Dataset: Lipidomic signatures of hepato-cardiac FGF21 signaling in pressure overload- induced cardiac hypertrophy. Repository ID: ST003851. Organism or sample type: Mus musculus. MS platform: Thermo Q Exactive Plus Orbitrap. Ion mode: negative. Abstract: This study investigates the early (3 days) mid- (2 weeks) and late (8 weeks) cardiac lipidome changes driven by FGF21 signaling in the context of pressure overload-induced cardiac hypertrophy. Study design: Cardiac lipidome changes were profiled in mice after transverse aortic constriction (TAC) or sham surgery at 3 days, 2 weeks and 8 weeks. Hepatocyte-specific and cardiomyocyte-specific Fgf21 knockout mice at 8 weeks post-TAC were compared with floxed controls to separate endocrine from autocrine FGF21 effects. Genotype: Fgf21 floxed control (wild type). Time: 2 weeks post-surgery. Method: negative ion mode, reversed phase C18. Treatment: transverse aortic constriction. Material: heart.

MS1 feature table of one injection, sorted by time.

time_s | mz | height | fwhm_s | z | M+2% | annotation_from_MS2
596 | 716.5250 | 6.8e6 | 15 | 1 | - | PE 34:1, C39H76NO8P [M-H]-
596 | 856.6085 | 2.4e6 | 15 | 1 | 17 | PC 38:3, C46H86NO8P [M+HCOO]-
603 | 736.5303 | 1.3e6 | 10 | 1 | - |
606 | 892.6088 | 5.3e6 | 13 | 1 | 18 | PC 41:6, C49H86NO8P [M+HCOO]-
606 | 915.4699 | 8.2e5 | 24 | 1 | 18 |
606 | 790.6169 | 7.6e5 | 12 | 1 | 7 |
608 | 789.6138 | 1.7e6 | 12 | - | - | SM 37:1;O2, C42H85N2O6P [M+HCOO]-
611 | 762.5674 | 5.1e5 | 20 | 1 | - |
612 | 866.4655 | 8.7e6 | 13 | - | - |
614 | 766.5407 | 1.7e8 | 12 | 1 | 13 |
614 | 867.4682 | 5.0e6 | 13 | 1 | 7 |
614 | 762.5464 | 6.3e5 | 12 | 1 | 15 |
614 | 864.4709 | 4.4e5 | 13 | - | - |
615 | 584.5266 | 4.4e5 | 11 | 1 | 11 |
619 | 200.8580 | 1.0e6 | 20 | - | - |
621 | 792.5566 | 2.2e7 | 9 | 1 | 13 | PE 40:5, C45H80NO8P [M-H]-
621 | 892.4818 | 1.1e6 | 7 | 1 | 20 |
623 | 941.4855 | 4.9e5 | 8 | 1 | - |
627 | 864.6141 | 9.9e5 | 13 | 1 | 16 |
629 | 804.5568 | 2.0e6 | 12 | 1 | 14 | PE 41:6, C46H80NO8P [M-H]-
630 | 788.5829 | 2.9e6 | 11 | 1 | 12 |
630 | 906.6250 | 8.1e5 | 10 | 1 | 18 | PC 42:6, C50H88NO8P [M+HCOO]-
632 | 818.5930 | 2.4e6 | 20 | 1 | - |
636 | 891.4696 | 7.0e5 | 9 | 1 | 16 |
636 | 880.6088 | 5.8e6 | 13 | 1 | 16 |
636 | 815.6298 | 1.1e6 | 14 | 1 | 13 | SM 39:2;O2, C44H87N2O6P [M+HCOO]-
637 | 764.5825 | 1.3e6 | 16 | - | - |
638 | 856.6084 | 6.1e6 | 15 | - | - | PC 38:3, C46H86NO8P [M+HCOO]-
638 | 858.6151 | 9.1e5 | 15 | 1 | - |
639 | 765.5859 | 5.6e5 | 16 | 1 | - |
641 | 159.9744 | 4.5e5 | 22 | - | - |
641 | 742.5409 | 5.8e7 | 13 | 1 | 11 |
641 | 842.4654 | 3.5e6 | 11 | 1 | 19 |
641 | 857.6118 | 3.1e6 | 15 | - | - |
642 | 1486.0859 | 4.9e5 | 10 | 1 | - |
644 | 596.5266 | 1.5e6 | 10 | 1 | 8 |
645 | 750.5449 | 3.8e6 | 11 | 1 | 11 |
646 | 774.5456 | 1.4e8 | 11 | 1 | 14 |
646 | 874.4705 | 1.3e7 | 11 | 1 | 18 |
646 | 768.5569 | 2.1e6 | 12 | 1 | 12 | PE 38:3, C43H80NO8P [M-H]-
648 | 872.4765 | 6.3e5 | 11 | - | - |
648 | 159.9743 | 4.8e5 | 8 | - | - |
649 | 780.5548 | 6.0e5 | 11 | 1 | 19 |
651 | 800.5610 | 3.5e6 | 10 | 1 | 15 |
653 | 923.4749 | 7.6e5 | 20 | 1 | - |
653 | 904.4817 | 7.9e5 | 7 | 1 | 19 |
655 | 804.5567 | 1.5e7 | 10 | 1 | 13 | PE 41:6, C46H80NO8P [M-H]-
657 | 953.4855 | 5.4e5 | 9 | 1 | 18 |
659 | 868.6091 | 2.0e6 | 15 | 1 | 15 | PC 39:4, C47H86NO8P [M+HCOO]-
660 | 790.5984 | 1.7e6 | 23 | 1 | - |
664 | 342.8560 | 4.4e5 | 23 | - | - |
665 | 894.6254 | 4.8e5 | 15 | - | - | PC 41:5, C49H88NO8P [M+HCOO]-
666 | 674.5144 | 7.5e5 | 11 | 1 | 10 |
670 | 258.9011 | 1.0e6 | 12 | - | - |
674 | 200.8581 | 3.2e6 | 23 | - | - |
674 | 752.5620 | 5.4e5 | 11 | 1 | 15 |
675 | 780.5564 | 7.0e5 | 13 | 1 | 14 |
675 | 258.9010 | 1.1e6 | 12 | - | - |
675 | 201.8583 | 7.1e5 | 22 | 1 | - |
676 | 776.5619 | 5.1e6 | 11 | 1 | 12 |
683 | 942.4880 | 4.2e5 | 13 | 1 | - |
685 | 700.5301 | 5.6e6 | 14 | 1 | 9 | C39H76NO7P [M-H]-
685 | 792.5568 | 2.2e7 | 12 | 1 | 13 | PE 40:5, C45H80NO8P [M-H]-
685 | 892.4819 | 5.9e5 | 10 | 1 | 20 |
686 | 941.4854 | 7.3e5 | 14 | - | - |
688 | 844.6086 | 2.2e6 | 17 | 1 | 14 | PC 37:2, C45H86NO8P [M+HCOO]-
689 | 768.5565 | 6.6e6 | 11 | 1 | 12 | PE 38:3, C43H80NO8P [M-H]-
691 | 818.5721 | 4.2e5 | 11 | - | - |
697 | 750.5458 | 1.9e7 | 12 | 1 | 12 | C43H78NO7P [M-H]-
697 | 882.6244 | 1.9e6 | 12 | 1 | 17 |
697 | 899.4746 | 9.5e5 | 13 | 1 | 17 |
699 | 850.4707 | 1.2e6 | 10 | 1 | 17 |
700 | 907.6279 | 1.0e6 | 15 | 1 | - |
700 | 829.6453 | 9.3e5 | 14 | - | - | SM 40:2;O2, C45H89N2O6P [M+HCOO]-
703 | 906.6246 | 2.0e6 | 15 | - | - | PC 42:6, C50H88NO8P [M+HCOO]-
703 | 803.6301 | 2.1e7 | 13 | 1 | 13 | SM 38:1;O2, C43H87N2O6P [M+HCOO]-
703 | 830.6487 | 4.7e5 | 13 | 1 | - |
704 | 876.4867 | 9.1e5 | 10 | 1 | 21 |
705 | 776.5616 | 1.2e7 | 13 | 1 | 13 | C45H80NO7P [M-H]-
705 | 925.4905 | 6.4e5 | 11 | 1 | 16 |
705 | 780.5561 | 4.3e6 | 12 | 1 | 14 |
714 | 200.8581 | 4.4e5 | 13 | - | - |
714 | 806.5933 | 1.1e7 | 13 | 1 | 12 |
716 | 342.8558 | 4.2e5 | 18 | - | - |
724 | 818.5720 | 6.0e5 | 12 | 1 | - | C47H81NO8P-
729 | 855.6605 | 4.9e6 | 12 | 1 | 16 |
729 | 726.5456 | 8.5e6 | 12 | 1 | 11 | C41H78NO7P [M-H]-
729 | 875.4741 | 4.3e5 | 14 | 1 | 22 |
732 | 752.5607 | 8.7e5 | 13 | - | - |
734 | 832.6089 | 3.5e7 | 24 | 1 | 14 |
734 | 756.5557 | 1.2e6 | 12 | 1 | 13 |
734 | 753.5643 | 4.1e5 | 14 | 1 | - |
736 | 829.6459 | 6.3e6 | 15 | 1 | - | SM 40:2;O2, C45H89N2O6P [M+HCOO]-
738 | 778.5770 | 1.0e6 | 13 | 1 | - | C45H82NO7P [M-H]-
741 | 788.5613 | 1.6e6 | 12 | 1 | 13 | C46H80NO7P [M-H]-
746 | 610.5423 | 2.6e6 | 10 | 1 | 8 | C37H72NO5-
746 | 724.5202 | 9.3e5 | 10 | 1 | - |
747 | 794.5721 | 4.4e6 | 12 | 1 | 13 | PE 40:4, C45H82NO8P [M-H]-
753 | 818.5725 | 4.1e6 | 12 | 1 | 13 | PE 42:6, C47H82NO8P [M-H]-
755 | 342.8559 | 5.1e5 | 37 | - | - |
758 | 882.6247 | 6.8e5 | 16 | 1 | - | PC 40:4, C48H88NO8P [M+HCOO]-
766 | 718.5408 | 1.4e6 | 12 | 1 | 11 | PE 34:0, C39H78NO8P [M-H]-
766 | 728.5617 | 8.3e5 | 14 | 1 | - |
770 | 258.9010 | 7.8e5 | 19 | - | - |
773 | 200.8581 | 2.6e6 | 25 | - | - |
773 | 201.8582 | 5.7e5 | 25 | - | - |
774 | 258.9010 | 8.3e5 | 7 | - | - |
775 | 186.1027 | 5.4e5 | 144 | - | - |
776 | 776.5616 | 1.7e6 | 13 | 1 | 12 | C45H80NO7P [M-H]-
779 | 636.5585 | 8.5e6 | 6 | 1 | 8 |
779 | 750.5355 | 2.1e6 | 7 | 1 | 14 |
779 | 800.6273 | 7.2e5 | 6 | 1 | 12 |
780 | 805.6456 | 1.0e6 | 9 | 1 | 13 | SM 38:0;O2, C43H89N2O6P [M+HCOO]-
780 | 653.5485 | 8.9e5 | 7 | 1 | 8 |
781 | 752.5608 | 1.1e6 | 8 | 1 | 13 |
782 | 806.5721 | 1.2e6 | 6 | 1 | 17 |
782 | 714.5455 | 4.1e5 | 7 | 1 | - |
783 | 744.5566 | 3.6e7 | 6 | 1 | 11 |
783 | 844.4812 | 9.7e5 | 4 | 1 | 15 |
783 | 884.6402 | 9.1e5 | 11 | 1 | 17 | PC 40:3, C48H90NO8P [M+HCOO]-
783 | 893.4854 | 7.6e5 | 7 | 1 | 22 |
783 | 812.5824 | 5.0e5 | 6 | 1 | 16 |
784 | 858.6241 | 5.6e6 | 9 | 1 | 15 | PC 38:2, C46H88NO8P [M+HCOO]-
786 | 764.5609 | 1.3e6 | 4 | 1 | 15 |
786 | 1381.8583 | 4.2e5 | 4 | 1 | 42 |
787 | 843.6606 | 4.2e6 | 6 | 1 | 14 | SM 41:2;O2, C46H91N2O6P [M+HCOO]-
788 | 817.6457 | 2.7e7 | 5 | 1 | 13 | SM 39:1;O2, C44H89N2O6P [M+HCOO]-
788 | 794.5719 | 8.8e6 | 4 | 1 | - | PE 40:4, C45H82NO8P [M-H]-
788 | 636.5581 | 2.3e6 | 4 | 1 | 8 |
788 | 820.5874 | 2.0e6 | 5 | 1 | 15 | PE 42:5, C47H84NO8P [M-H]-
788 | 790.5769 | 8.2e5 | 4 | 1 | - |
788 | 750.5344 | 4.7e5 | 4 | 1 | - |
789 | 875.6871 | 1.4e6 | 5 | 1 | 16 |
789 | 688.5894 | 8.1e5 | 4 | 1 | - |
789 | 857.6764 | 7.3e5 | 4 | 1 | 16 | SM 42:2;O2, C47H93N2O6P [M+HCOO]-
790 | 770.5718 | 8.5e6 | 5 | 1 | 12 |
790 | 849.6710 | 6.1e5 | 5 | 1 | 15 |
790 | 723.5359 | 5.4e5 | 16 | 1 | 13 |
791 | 820.6086 | 1.3e6 | 6 | 1 | 11 | C43H86NO8P [M+HCOO]-
791 | 612.5577 | 5.3e5 | 3 | 1 | - |
792 | 825.6053 | 1.6e6 | 3 | 1 | 15 |
792 | 1185.7366 | 1.3e6 | 7 | 1 | 26 |
792 | 918.6610 | 4.5e5 | 5 | 1 | 24 |
793 | 796.5881 | 1.2e6 | 6 | 1 | 13 |
793 | 892.6452 | 5.1e5 | 5 | 1 | 20 |
794 | 740.5610 | 8.5e5 | 4 | 1 | - |
794 | 816.6135 | 4.5e5 | 5 | 1 | - | C44H86NO7P [M+HCOO]-
794 | 869.6761 | 4.2e5 | 5 | 1 | - |
795 | 828.5924 | 7.0e6 | 4 | 1 | 16 |
795 | 846.6237 | 5.9e6 | 8 | 1 | 14 |
795 | 609.5580 | 2.5e6 | 13 | 1 | 9 |
796 | 802.5770 | 8.6e7 | 4 | 1 | 14 |
796 | 843.6605 | 1.4e7 | 5 | 1 | 15 |
796 | 778.5768 | 1.1e7 | 4 | 1 | 12 |
796 | 902.5019 | 4.0e6 | 3 | 1 | 18 |
796 | 581.5270 | 7.0e5 | 53 | 1 | - |
796 | 878.5015 | 5.3e5 | 3 | 1 | - |
796 | 950.5072 | 4.4e5 | 4 | - | - |
797 | 951.5062 | 6.9e5 | 6 | 1 | 27 |
797 | 808.5859 | 5.1e5 | 4 | 1 | - | PE 41:4, C46H84NO8P [M-H]-
798 | 832.5875 | 5.5e5 | 5 | 1 | - |
799 | 624.5579 | 5.6e6 | 4 | 1 | 9 | C38H74NO5-
799 | 792.6136 | 1.6e6 | 7 | 1 | 15 |
799 | 650.5737 | 1.5e6 | 4 | 1 | - |
799 | 738.5356 | 1.1e6 | 4 | 1 | - |
799 | 641.5481 | 6.2e5 | 4 | 1 | - |
800 | 656.5845 | 1.3e6 | 5 | 1 | 10 |
802 | 702.5456 | 5.1e6 | 6 | 1 | 10 | C39H78NO7P [M-H]-
802 | 200.8580 | 9.0e5 | 8 | - | - |
803 | 780.5929 | 1.8e6 | 4 | 1 | 12 |
803 | 818.6295 | 8.4e5 | 8 | 1 | 12 |
804 | 758.5717 | 1.8e6 | 7 | 1 | 11 | C42H81NO8P-
804 | 820.5879 | 8.2e5 | 4 | 1 | - | PE 42:5, C47H84NO8P [M-H]-
804 | 814.6427 | 6.7e5 | 4 | 1 | - |
805 | 728.5614 | 1.1e7 | 6 | 1 | 11 | C41H79NO7P-
805 | 650.5740 | 7.9e6 | 5 | 1 | 9 |
805 | 764.5511 | 1.8e6 | 3 | 1 | - |
805 | 846.6684 | 9.6e5 | 5 | - | - |
805 | 872.6845 | 7.8e5 | 3 | 1 | - |
805 | 667.5642 | 7.5e5 | 3 | - | - |
805 | 819.6610 | 5.1e5 | 5 | - | - |
805 | 676.5893 | 5.1e5 | 6 | - | - |
805 | 872.6398 | 4.7e5 | 10 | 1 | - | PC 39:2, C47H90NO8P [M+HCOO]-
808 | 857.6760 | 1.1e8 | 5 | 1 | 16 | SM 42:2;O2, C47H93N2O6P [M+HCOO]-
808 | 778.5766 | 2.3e7 | 5 | 1 | - | C45H82NO7P [M-H]-
808 | 804.5923 | 8.3e6 | 6 | 1 | 14 | C47H84NO7P [M-H]-
808 | 797.6580 | 9.3e5 | 4 | 1 | - |
808 | 878.5008 | 9.2e5 | 5 | 1 | - |
808 | 971.6528 | 7.9e5 | 5 | 1 | - |
808 | 1006.6060 | 7.1e5 | 5 | 1 | - |
808 | 822.6035 | 7.1e5 | 5 | 1 | - |
808 | 797.6451 | 6.8e5 | 5 | - | - |
808 | 704.5609 | 6.2e5 | 5 | 1 | - |
808 | 830.6085 | 5.1e5 | 6 | - | - |
808 | 934.6562 | 4.6e5 | 5 | 1 | - | PC 44:6, C52H92NO8P [M+HCOO]-
808 | 847.6477 | 4.2e5 | 4 | - | - |
809 | 771.6293 | 1.3e6 | 6 | 1 | - |
809 | 159.9744 | 9.8e5 | 9 | - | - |
809 | 808.5867 | 5.2e5 | 5 | - | - |
809 | 848.6499 | 5.0e5 | 7 | 1 | - |
810 | 831.6610 | 1.1e8 | 7 | 1 | 15 |
810 | 945.6376 | 8.1e5 | 7 | 1 | 22 |
810 | 771.6421 | 8.1e5 | 5 | 1 | - |
810 | 821.6318 | 4.9e5 | 6 | 1 | - |
811 | 834.6241 | 2.7e6 | 6 | 1 | 14 |
811 | 980.5904 | 6.2e5 | 6 | 1 | 22 |
812 | 730.5769 | 1.8e6 | 5 | 1 | 12 |
813 | 860.6394 | 1.1e7 | 6 | 1 | 14 |
814 | 754.5766 | 8.6e6 | 4 | 1 | 11 |
814 | 780.5924 | 3.2e6 | 4 | 1 | 13 |
815 | 806.6086 | 9.9e5 | 5 | 1 | 15 |
815 | 872.6177 | 5.8e5 | 5 | 1 | 19 | PE 46:7, C51H88NO8P [M-H]-
815 | 769.6236 | 4.1e5 | 5 | 1 | - |
817 | 846.6029 | 1.9e6 | 5 | 1 | 16 | PE 44:6, C49H86NO8P [M-H]-
817 | 860.6841 | 6.5e5 | 3 | - | - |
818 | 706.5613 | 1.1e6 | 4 | 1 | - |
818 | 844.6084 | 7.5e5 | 11 | 1 | - | PS 40:1, C46H88NO10P [M-H]-
819 | 638.5740 | 4.1e7 | 4 | 1 | 9 |
819 | 752.5512 | 5.0e6 | 4 | 1 | 13 |
819 | 655.5640 | 2.8e6 | 4 | 1 | 8 |
819 | 628.5450 | 1.3e6 | 4 | 1 | 24 |
819 | 159.9744 | 7.2e5 | 13 | - | - |
820 | 746.5718 | 1.9e6 | 5 | 1 | 9 |
821 | 772.5875 | 1.4e7 | 5 | 1 | 12 | PE 38:1, C43H84NO8P [M-H]-
821 | 854.6739 | 3.2e6 | 4 | 1 | 15 |
821 | 756.5924 | 1.5e6 | 6 | 1 | 29 | C43H84NO7P [M-H]-
821 | 968.6513 | 1.2e6 | 5 | 1 | - |
821 | 200.8580 | 6.6e5 | 8 | - | - |
821 | 871.6638 | 4.3e5 | 5 | - | - |
821 | 895.6833 | 4.3e5 | 4 | 1 | - |
823 | 828.6585 | 6.8e6 | 4 | 1 | 14 |
823 | 804.5824 | 3.4e6 | 4 | 1 | 16 |
823 | 798.6031 | 2.1e6 | 6 | 1 | 10 | PE 40:2, C45H86NO8P [M-H]-
823 | 942.6356 | 2.0e6 | 4 | 1 | 20 |
823 | 845.6483 | 6.9e5 | 4 | - | - |
823 | 912.6715 | 6.1e5 | 7 | 1 | - |
823 | 818.6296 | 4.3e5 | 4 | 1 | - |
824 | 690.6053 | 2.3e7 | 4 | 1 | 11 |
824 | 859.6919 | 2.9e6 | 5 | 1 | 11 |
824 | 707.5952 | 1.4e6 | 4 | 1 | 12 |
824 | 680.5763 | 6.1e5 | 4 | - | - |
824 | 1383.8737 | 5.3e5 | 5 | 1 | - |
825 | 664.5899 | 4.7e7 | 4 | 1 | 10 |
825 | 833.6771 | 2.9e6 | 5 | 1 | 15 |
825 | 681.5795 | 2.6e6 | 4 | 1 | 11 |
825 | 848.6187 | 1.4e6 | 4 | 1 | 14 |
825 | 886.6557 | 1.3e6 | 6 | 1 | 20 | PC 40:2, C48H92NO8P [M+HCOO]-
825 | 654.5609 | 1.2e6 | 4 | - | - |
826 | 778.5669 | 5.3e6 | 4 | 1 | 15 |
826 | 732.5770 | 9.3e5 | 5 | 1 | - |
827 | 822.6033 | 2.3e6 | 4 | 1 | - | PE 42:4, C47H86NO8P [M-H]-
827 | 871.6922 | 1.3e6 | 4 | 1 | 15 | SM 43:2;O2, C48H95N2O6P [M+HCOO]-
829 | 845.6766 | 4.7e7 | 6 | 1 | 16 |
829 | 959.6538 | 6.5e5 | 6 | 1 | 23 |
829 | 994.6069 | 6.4e5 | 6 | 1 | 24 |
829 | 835.6484 | 4.4e5 | 6 | 1 | 35 |
830 | 824.6179 | 5.5e5 | 7 | 1 | 17 |
831 | 856.6239 | 4.5e5 | 4 | 1 | - |
832 | 798.6035 | 1.1e6 | 4 | - | - |
832 | 637.5899 | 6.9e5 | 8 | 1 | - |
833 | 652.5897 | 1.6e6 | 4 | 1 | 6 |
833 | 830.6092 | 1.1e6 | 4 | 1 | - |
833 | 640.5895 | 1.0e6 | 3 | 1 | - |
833 | 806.6085 | 9.5e5 | 4 | 1 | 12 |
833 | 766.5670 | 4.5e5 | 3 | 1 | - |
834 | 860.6186 | 4.7e5 | 4 | 1 | - | PE 45:6, C50H88NO8P [M-H]-
836 | 710.6318 | 8.8e5 | 4 | 1 | 10 | C43H84NO6-
836 | 824.6091 | 8.0e5 | 4 | 1 | 17 |
837 | 678.6055 | 1.9e6 | 3 | 1 | - |
838 | 652.5902 | 8.6e6 | 4 | 1 | 9 |
838 | 766.5672 | 1.6e6 | 4 | 1 | 16 |
838 | 669.5802 | 8.3e5 | 4 | 1 | - |
839 | 786.6033 | 4.5e5 | 6 | 1 | 14 | PE 39:1, C44H86NO8P [M-H]-
840 | 756.5926 | 1.9e6 | 7 | 1 | 12 |
840 | 200.8581 | 1.9e6 | 10 | - | - |
840 | 730.5772 | 1.3e6 | 6 | 1 | - | C41H81NO7P-
840 | 684.6160 | 9.5e5 | 6 | 1 | 10 | C41H82NO6-
840 | 258.9010 | 6.4e5 | 10 | - | - |
840 | 640.5898 | 5.5e5 | 5 | 1 | - |
840 | 201.8582 | 4.2e5 | 10 | - | - |
841 | 842.6743 | 2.9e6 | 5 | 1 | 15 |
841 | 956.6518 | 1.5e6 | 4 | 1 | 22 |
842 | 874.7005 | 1.0e6 | 5 | 1 | - |
842 | 704.6211 | 6.1e5 | 4 | 1 | - |
842 | 988.6781 | 5.2e5 | 5 | - | - |
844 | 678.6056 | 1.8e7 | 4 | 1 | 11 |
844 | 792.5831 | 3.9e6 | 4 | 1 | 15 |
844 | 695.5955 | 1.7e6 | 4 | 1 | - |
844 | 836.6187 | 7.2e5 | 4 | 1 | 16 | PE 43:4, C48H88NO8P [M-H]-
844 | 668.5768 | 6.3e5 | 4 | - | - |
844 | 1018.7431 | 4.6e5 | 3 | 1 | - |
844 | 806.6086 | 4.5e5 | 5 | 1 | - |
844 | 746.5929 | 4.8e5 | 5 | 1 | - |
845 | 885.7082 | 4.4e5 | 5 | 1 | 18 | SM 44:2;O2, C49H97N2O6P [M+HCOO]-
847 | 1100.7699 | 6.6e5 | 4 | 1 | 27 |
847 | 799.6605 | 5.9e5 | 6 | 1 | 12 |
848 | 859.6924 | 4.9e7 | 5 | 1 | 16 |
848 | 973.6697 | 7.3e5 | 7 | 1 | 25 |
848 | 758.6083 | 5.2e5 | 7 | 1 | - |
848 | 862.6553 | 4.8e5 | 9 | 1 | 17 |
848 | 849.6642 | 4.8e5 | 7 | 1 | - |
848 | 927.6800 | 4.5e5 | 9 | 1 | 15 |
848 | 1007.6232 | 4.1e5 | 8 | - | - |
849 | 1008.6225 | 6.2e5 | 9 | 1 | 26 |
850 | 749.5888 | 8.2e5 | 3 | 1 | 15 |
851 | 874.6340 | 1.3e6 | 4 | 1 | 17 | PE 46:6, C51H90NO8P [M-H]-
851 | 888.6715 | 7.1e5 | 13 | 1 | 17 | PC 40:1, C48H94NO8P [M+HCOO]-
854 | 760.6083 | 6.1e5 | 4 | 1 | - |
855 | 692.6211 | 3.6e7 | 4 | 1 | 11 |
855 | 806.5985 | 4.3e6 | 4 | 1 | 17 |
855 | 709.6110 | 2.3e6 | 4 | 1 | 9 |
855 | 682.5920 | 1.1e6 | 4 | - | - |
855 | 1007.7337 | 5.6e5 | 4 | 1 | 22 |
855 | 872.6399 | 4.7e5 | 15 | 1 | - | PS 42:1, C48H92NO10P [M-H]-
856 | 158.9743 | 7.1e6 | 42 | 1 | 1 |
856 | 159.9744 | 9.0e5 | 13 | 1 | - |
856 | 698.6311 | 6.3e5 | 5 | 1 | - | C42H84NO6-
857 | 666.6056 | 5.6e7 | 3 | 1 | 11 |
857 | 780.5827 | 6.9e6 | 4 | 1 | 15 |
857 | 683.5952 | 3.7e6 | 3 | 1 | 8 |
857 | 656.5766 | 1.8e6 | 3 | 1 | 32 |
857 | 826.6344 | 8.5e5 | 5 | 1 | 15 | PE 42:2, C47H90NO8P [M-H]-
857 | 734.5926 | 6.1e5 | 4 | 1 | 15 |
857 | 720.5251 | 4.4e5 | 3 | 1 | - |
858 | 856.6896 | 5.6e6 | 4 | 1 | 15 |
858 | 970.6670 | 1.6e6 | 4 | 1 | 29 |
858 | 800.6188 | 1.4e6 | 6 | 1 | 12 | PE 40:1, C45H88NO8P [M-H]-
858 | 873.6794 | 5.2e5 | 4 | 1 | - |
860 | 850.6346 | 1.9e6 | 4 | 1 | 15 | PE 44:4, C49H90NO8P [M-H]-
861 | 709.6112 | 1.6e6 | 3 | 1 | - |
861 | 914.6876 | 1.0e6 | 7 | 1 | 20 | PC 42:2, C50H96NO8P [M+HCOO]-
861 | 682.5922 | 6.3e5 | 3 | - | - |
862 | 692.6213 | 1.8e7 | 3 | 1 | 11 |
862 | 806.5988 | 4.0e6 | 4 | 1 | 18 |
862 | 258.9009 | 7.7e5 | 8 | - | - |
862 | 862.7123 | 4.4e5 | 5 | 1 | - |
866 | 826.6353 | 1.2e6 | 5 | 1 | 14 |
866 | 873.7086 | 1.8e6 | 7 | 1 | 14 |
867 | 694.6375 | 7.8e5 | 4 | 1 | 11 |
869 | 668.6215 | 8.7e5 | 4 | 1 | 10 |
872 | 706.6369 | 1.0e6 | 10 | 1 | 13 |
873 | 794.5985 | 4.3e6 | 5 | 1 | 17 |
873 | 712.6472 | 1.7e6 | 5 | 1 | 11 |
874 | 680.6211 | 6.4e7 | 4 | 1 | 11 |
874 | 697.6109 | 3.0e6 | 4 | 1 | - |
874 | 670.5926 | 2.4e6 | 4 | 1 | 29 |
874 | 1009.7495 | 1.8e6 | 7 | 1 | 23 | C58H106O11P-
874 | 814.6345 | 8.6e5 | 6 | 1 | - | PE 41:1, C46H90NO8P [M-H]-
874 | 174.9550 | 4.5e5 | 90 | - | - |
876 | 200.8580 | 7.5e6 | 7 | - | - |
876 | 258.9009 | 2.4e6 | 7 | - | - |
876 | 201.8582 | 1.7e6 | 7 | 1 | - |
876 | 668.6215 | 1.6e6 | 6 | 1 | - |
876 | 243.9530 | 1.2e6 | 6 | - | - |
876 | 1028.7704 | 1.0e6 | 6 | 1 | 26 |
876 | 212.9102 | 8.5e5 | 8 | - | - |
876 | 198.8636 | 7.7e5 | 7 | - | - |
876 | 193.9258 | 5.9e5 | 9 | - | - |
876 | 165.8362 | 5.1e5 | 6 | - | - |
876 | 259.9011 | 5.0e5 | 7 | - | - |
876 | 163.8391 | 5.0e5 | 6 | - | - |
876 | 170.8321 | 4.7e5 | 6 | - | - |
876 | 199.8503 | 4.3e5 | 10 | - | - |
876 | 202.8564 | 4.2e5 | 7 | - | - |
878 | 220.8869 | 1.1e6 | 5 | - | - |
878 | 222.8839 | 7.4e5 | 5 | - | - |
878 | 190.8584 | 7.2e5 | 8 | - | - |
878 | 219.8323 | 5.9e5 | 10 | - | - |
878 | 217.8777 | 5.7e5 | 17 | - | - |
878 | 215.8454 | 4.2e5 | 10 | - | - |
880 | 243.8994 | 1.0e6 | 21 | - | - |
880 | 244.8972 | 5.3e5 | 12 | - | - |
885 | 258.9010 | 1.2e6 | 12 | - | - |
886 | 916.7035 | 5.2e5 | 8 | 1 | 20 | C50H98NO8P [M+HCOO]-
886 | 682.6368 | 4.6e5 | 4 | 1 | - |
890 | 694.6369 | 3.8e7 | 4 | 1 | 12 |
890 | 808.6142 | 4.9e6 | 4 | 1 | 16 |
890 | 828.6502 | 2.3e6 | 4 | 1 | 15 | PE 42:1, C47H92NO8P [M-H]-
890 | 711.6267 | 2.2e6 | 4 | 1 | 11 |
890 | 684.6079 | 1.3e6 | 4 | 1 | 25 |
890 | 1493.9500 | 7.1e5 | 5 | 1 | 41 |
890 | 748.5561 | 4.8e5 | 4 | 1 | - |
894 | 771.4805 | 5.4e5 | 4 | 2 | - |
899 | 220.8869 | 6.2e5 | 5 | - | - |
899 | 1419.9358 | 5.6e5 | 5 | 1 | 46 |
900 | 794.6231 | 4.5e5 | 5 | 1 | 18 |
901 | 1445.9505 | 6.3e6 | 4 | 1 | 40 |
901 | 1469.9504 | 1.4e6 | 5 | 1 | - |
902 | 696.6522 | 8.6e5 | 4 | 1 | 11 |
904 | 1495.9654 | 3.0e7 | 4 | 1 | 31 |
904 | 747.4802 | 5.7e6 | 4 | 2 | - |
906 | 708.6521 | 2.3e6 | 3 | 1 | 11 |
912 | 1471.9647 | 5.9e6 | 4 | 1 | 42 |
912 | 1395.9336 | 1.1e6 | 4 | 1 | 38 |
912 | 735.4797 | 4.2e5 | 4 | 2 | - |
912 | 1421.9503 | 6.9e6 | 4 | 1 | 39 |
916 | 1447.9650 | 1.6e8 | 6 | 1 | 42 |
916 | 723.4792 | 8.2e6 | 6 | 2 | - |
917 | 724.9840 | 1.3e6 | 6 | - | - |
918 | 831.4590 | 8.4e5 | 6 | 1 | - |
